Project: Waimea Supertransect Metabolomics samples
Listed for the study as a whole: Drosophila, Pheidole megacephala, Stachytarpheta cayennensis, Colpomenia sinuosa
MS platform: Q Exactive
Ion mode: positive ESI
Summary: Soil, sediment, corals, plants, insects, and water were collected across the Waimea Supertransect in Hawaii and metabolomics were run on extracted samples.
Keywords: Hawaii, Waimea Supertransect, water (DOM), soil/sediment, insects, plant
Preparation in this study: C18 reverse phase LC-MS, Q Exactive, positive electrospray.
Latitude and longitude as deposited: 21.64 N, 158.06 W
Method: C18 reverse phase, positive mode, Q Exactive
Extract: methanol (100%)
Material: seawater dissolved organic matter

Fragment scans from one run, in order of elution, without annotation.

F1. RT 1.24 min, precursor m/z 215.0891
Ion m/z:
215.0892, 86.0972, 110.0604, 151.0758, 87.0269, 155.0822, 84.9605, 170.0814, 151.0257, 183.0274, 137.0235, 98.0604, 197.0815, 156.0662, 197.0445, 112.0767, 151.0394, 169.0495
Relative intensity:
100, 6, 6, 6, 6, 5, 4, 4, 4, 4, 3, 3, 3, 3, 3, 3, 3, 3

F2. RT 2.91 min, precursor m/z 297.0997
Ion m/z:
219.0650, 233.0799, 191.0696, 279.1352, 177.0546, 237.0736, 173.0966, 261.1120, 279.0878, 205.0482, 233.1158, 163.0758, 265.1222, 149.0601, 101.0603, 251.0924, 177.0909, 175.0758
Relative intensity:
100, 91, 88, 74, 70, 66, 62, 57, 57, 56, 56, 55, 54, 53, 51, 50, 50, 49

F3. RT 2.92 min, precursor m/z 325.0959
Ion m/z:
307.1266, 293.1137, 307.0846, 261.1119, 247.0598, 201.0909, 140.0705, 289.0721, 233.0440, 110.0605, 173.0964, 247.0246, 127.0394, 233.0819, 289.1099, 219.0656, 177.0549, 147.0807
Relative intensity:
100, 73, 52, 48, 47, 42, 42, 41, 39, 39, 38, 38, 37, 37, 37, 36, 36, 35

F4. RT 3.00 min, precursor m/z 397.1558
Ion m/z:
379.1473, 365.1707, 231.0656, 111.0444, 379.1049, 227.1067, 347.1190, 135.0812, 163.0753, 365.1319, 361.1317, 273.0779, 315.1248, 305.1037, 217.0496, 287.0913, 362.1274, 361.0920
Relative intensity:
100, 78, 72, 71, 70, 70, 68, 67, 65, 63, 61, 60, 60, 60, 60, 59, 59, 59

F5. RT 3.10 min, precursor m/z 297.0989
Ion m/z:
219.0650, 191.0699, 237.0742, 177.0549, 163.0755, 297.0952, 279.0876, 233.1162, 205.0490, 261.1121, 219.0999, 233.0802, 205.0848, 279.1257, 265.0723, 247.0592, 237.0401, 251.0900
Relative intensity:
100, 83, 65, 58, 57, 54, 53, 52, 52, 51, 50, 50, 49, 49, 47, 46, 45, 45

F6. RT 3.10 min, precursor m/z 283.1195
Ion m/z:
205.0854, 283.1154, 177.0912, 205.0498, 177.0549, 219.1010, 163.0756, 223.0946, 247.0948, 265.1055, 191.0686, 223.0598, 149.0599, 247.1326, 135.0809, 159.0808, 237.0761, 99.0446
Relative intensity:
100, 95, 88, 87, 76, 75, 75, 63, 59, 59, 50, 50, 50, 50, 50, 49, 49, 47

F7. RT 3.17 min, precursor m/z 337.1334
Ion m/z:
337.1341, 319.1241, 305.1130, 273.1201, 277.1183, 259.0590, 319.0797, 305.1501, 259.0984, 231.1032, 259.0261, 291.1265, 185.0961, 164.0709, 213.0897, 301.1091, 173.0969, 245.0439
Relative intensity:
100, 42, 41, 29, 24, 24, 24, 23, 21, 21, 20, 18, 18, 18, 17, 17, 17, 16

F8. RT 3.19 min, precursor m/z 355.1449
Ion m/z:
164.0707, 337.1346, 305.1125, 198.1857, 277.0728, 259.0970, 323.1242, 217.0843, 175.0759, 305.0652, 263.0565, 273.1137, 231.1022, 172.0974, 319.1193, 259.0599, 147.0807, 217.0506
Relative intensity:
100, 76, 69, 64, 63, 62, 59, 54, 52, 52, 49, 49, 48, 47, 47, 46, 45, 44

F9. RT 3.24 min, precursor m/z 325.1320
Ion m/z:
325.1294, 307.1197, 247.0956, 247.0594, 173.0959, 133.0863, 191.0694, 219.0637, 205.0491, 201.0912, 99.0809, 293.1106, 265.0712, 219.0998, 159.0806, 261.1117, 187.0755, 279.1241
Relative intensity:
100, 75, 70, 67, 61, 60, 54, 53, 50, 50, 48, 48, 48, 48, 48, 47, 47, 45

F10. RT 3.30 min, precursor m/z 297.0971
Ion m/z:
219.0654, 219.1009, 177.0547, 191.0700, 237.0741, 279.1256, 233.1169, 177.0910, 205.0493, 173.0962, 265.0717, 191.1066, 297.0952, 163.0758, 149.0598, 201.0914, 261.1116, 159.0804
Relative intensity:
100, 87, 84, 74, 74, 68, 67, 67, 66, 64, 64, 60, 56, 55, 52, 50, 49, 48

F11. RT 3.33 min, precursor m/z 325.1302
Ion m/z:
325.1265, 307.1192, 247.0597, 247.0958, 219.0646, 219.1011, 201.0911, 159.0807, 261.1119, 173.0964, 229.0856, 215.1063, 233.0792, 205.0496, 293.0902, 279.1241, 233.0439, 163.0755
Relative intensity:
100, 76, 66, 60, 58, 57, 54, 52, 52, 51, 49, 47, 47, 47, 47, 44, 44, 44

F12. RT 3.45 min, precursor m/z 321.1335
Ion m/z:
321.1369, 303.1297, 289.1178, 303.0901, 257.1167, 275.1291, 243.0637, 215.1061, 243.0289, 261.0404, 201.0913, 261.0784, 303.0506, 215.0699, 159.0805, 229.1218, 149.0596, 121.0651
Relative intensity:
100, 48, 38, 36, 31, 29, 28, 28, 27, 27, 26, 26, 25, 24, 24, 23, 23, 22

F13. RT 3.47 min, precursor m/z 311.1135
Ion m/z:
247.1328, 293.1392, 275.1285, 233.0809, 191.0700, 233.1168, 219.0645, 251.0898, 311.1113, 205.0856, 215.1067, 279.0879, 163.0755, 121.0651, 187.1118, 293.1032, 173.0965, 219.1006
Relative intensity:
100, 83, 82, 80, 64, 63, 61, 60, 59, 53, 52, 51, 44, 42, 41, 41, 41, 41

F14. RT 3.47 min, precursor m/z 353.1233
Ion m/z:
353.1195, 275.0923, 261.0036, 201.0910, 335.1519, 215.0705, 321.1017, 335.1127, 215.1071, 233.0798, 229.1221, 257.1165, 270.9868, 321.1441, 187.0755, 275.0558, 307.1190, 243.0653
Relative intensity:
100, 47, 43, 38, 36, 35, 33, 32, 32, 32, 30, 30, 29, 29, 29, 29, 29, 29

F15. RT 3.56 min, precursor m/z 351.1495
Ion m/z:
351.1444, 333.1370, 319.1256, 273.1143, 227.1056, 291.0873, 231.0648, 273.0773, 157.1014, 245.1162, 301.1151, 287.1290, 231.0996, 315.1237, 245.0804, 259.0582, 305.1399, 217.0844
Relative intensity:
100, 51, 41, 38, 34, 31, 29, 29, 29, 28, 28, 28, 27, 27, 27, 26, 26, 25

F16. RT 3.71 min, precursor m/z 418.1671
Ion m/z:
351.1080, 323.1132, 291.0872, 305.1024, 369.1183, 333.0970, 383.1312, 245.0809, 273.0764, 263.0908, 319.0821, 217.0862, 309.0981, 249.0750, 337.1291, 365.1250, 277.1074, 323.0763
Relative intensity:
100, 89, 74, 68, 61, 61, 59, 56, 54, 51, 51, 49, 47, 47, 45, 45, 44, 44

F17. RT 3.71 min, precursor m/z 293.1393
Ion m/z:
293.1356, 233.0788, 247.1259, 233.0448, 275.1289, 215.1065, 261.0845, 173.0962, 187.1118, 173.0599, 233.1148, 215.0698, 261.0396, 187.0754, 205.0865, 229.1224, 159.0807, 191.0706
Relative intensity:
100, 70, 68, 62, 56, 54, 53, 50, 48, 46, 44, 40, 39, 36, 36, 35, 34, 33

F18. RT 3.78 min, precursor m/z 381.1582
Ion m/z:
381.1546, 303.1240, 349.1302, 243.1015, 257.1171, 215.1068, 303.0871, 159.0805, 285.1126, 229.1224, 363.1457, 275.1284, 109.0653, 243.0654, 187.1118, 271.0984, 173.0963, 229.0859
Relative intensity:
100, 52, 49, 46, 43, 43, 43, 42, 41, 41, 41, 40, 39, 39, 38, 38, 37, 37

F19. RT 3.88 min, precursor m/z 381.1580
Ion m/z:
381.1544, 243.1017, 363.1422, 215.1066, 243.0654, 303.1231, 257.1178, 229.1223, 349.1299, 331.1183, 303.0868, 285.1131, 345.1706, 321.1346, 317.1762, 161.0962, 317.1384, 201.0909
Relative intensity:
100, 53, 45, 43, 43, 43, 41, 40, 39, 36, 35, 33, 33, 32, 32, 30, 30, 30

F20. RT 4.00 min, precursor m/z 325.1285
Ion m/z:
233.0807, 247.0973, 205.0862, 247.1336, 293.1031, 325.1267, 265.1078, 215.0706, 187.1120, 275.1285, 233.0448, 205.0499, 187.0757, 219.1019, 229.1225, 159.0806, 191.0704, 215.1065
Relative intensity:
100, 82, 80, 66, 65, 55, 54, 54, 53, 53, 52, 51, 51, 51, 50, 47, 46, 46

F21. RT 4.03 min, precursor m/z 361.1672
Ion m/z:
361.1649, 343.1549, 315.1598, 301.1082, 191.0706, 283.0979, 109.0654, 255.1404, 283.1336, 95.0498, 163.0754, 343.1141, 241.1238, 312.1149, 213.1268, 301.1447, 135.0807, 297.1494
Relative intensity:
100, 52, 39, 31, 30, 30, 28, 27, 27, 26, 26, 26, 26, 26, 26, 25, 25, 25

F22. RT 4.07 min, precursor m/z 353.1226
Ion m/z:
91.0548, 353.1210, 215.1071, 261.0765, 275.1285, 261.1126, 201.0914, 173.0965, 233.0811, 303.1233, 321.1344, 243.1017, 233.1167, 229.1228, 247.0966, 215.0713, 335.1490, 247.1335
Relative intensity:
100, 94, 87, 76, 69, 66, 66, 66, 60, 60, 59, 58, 58, 58, 57, 56, 53, 53

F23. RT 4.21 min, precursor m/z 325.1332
Ion m/z:
233.0810, 247.1332, 233.1168, 205.0859, 187.1118, 265.1075, 215.1066, 275.1280, 247.0972, 173.0962, 229.1224, 307.1542, 219.1015, 293.1027, 173.0599, 177.0911, 293.1388, 205.1223
Relative intensity:
100, 75, 72, 72, 63, 56, 54, 54, 52, 49, 49, 48, 48, 48, 45, 44, 44, 44

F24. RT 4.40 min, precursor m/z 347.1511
Ion m/z:
347.1476, 329.1754, 269.1533, 269.1181, 287.1288, 227.1070, 301.1806, 213.1278, 311.1645, 241.1233, 287.0929, 287.1650, 315.1249, 199.1125, 283.1701, 315.0875, 297.1489, 315.1552
Relative intensity:
100, 73, 43, 43, 42, 41, 39, 37, 37, 34, 34, 32, 32, 31, 31, 30, 30, 28

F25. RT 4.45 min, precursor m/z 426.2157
Ion m/z:
331.1546, 391.1738, 377.1608, 359.1495, 299.1286, 313.1439, 409.1880, 317.1393, 285.1492, 271.1334, 345.1713, 391.2227, 317.1032, 377.1220, 373.2032, 345.1337, 99.0444, 289.1080
Relative intensity:
100, 99, 85, 81, 72, 65, 64, 61, 51, 49, 48, 47, 47, 44, 44, 41, 40, 38

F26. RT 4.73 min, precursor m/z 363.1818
Ion m/z:
363.1790, 285.1492, 303.1599, 331.1552, 345.1699, 225.1275, 313.1437, 107.0861, 289.1441, 135.0806, 109.1016, 271.1319, 229.1223, 271.0970, 303.1240, 243.1383, 109.0654, 119.0858
Relative intensity:
100, 49, 45, 44, 39, 36, 36, 33, 33, 33, 33, 32, 31, 31, 30, 30, 30, 29

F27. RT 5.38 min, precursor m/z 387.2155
Ion m/z:
387.2154, 95.0859, 355.1892, 133.1016, 121.1016, 107.0860, 135.0809, 109.1017, 159.1173, 369.2066, 81.0706, 161.0964, 149.0968, 145.1015, 105.0705, 267.1385, 93.0705, 119.0861
Relative intensity:
100, 14, 13, 11, 11, 11, 11, 11, 10, 10, 10, 10, 10, 10, 9, 9, 9, 9

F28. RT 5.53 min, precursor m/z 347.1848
Ion m/z:
347.1839, 315.1963, 315.1592, 297.1856, 273.0386, 287.1652, 273.1487, 269.1531, 329.2110, 171.1163, 227.1435, 81.0705, 95.0861, 255.1386, 121.1012, 287.2013, 157.1012, 199.1115
Relative intensity:
100, 36, 32, 24, 24, 24, 23, 22, 21, 20, 19, 19, 19, 18, 18, 18, 18, 18

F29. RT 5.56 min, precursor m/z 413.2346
Ion m/z:
413.2355, 119.0859, 133.1013, 135.0807, 107.0859, 381.2069, 145.1014, 93.0706, 213.1271, 95.0861, 159.1169, 109.1018, 105.0702, 161.0967, 147.0806, 149.0966, 121.1017, 163.0758
Relative intensity:
100, 22, 21, 21, 20, 18, 17, 17, 17, 16, 16, 15, 15, 14, 14, 14, 14, 14
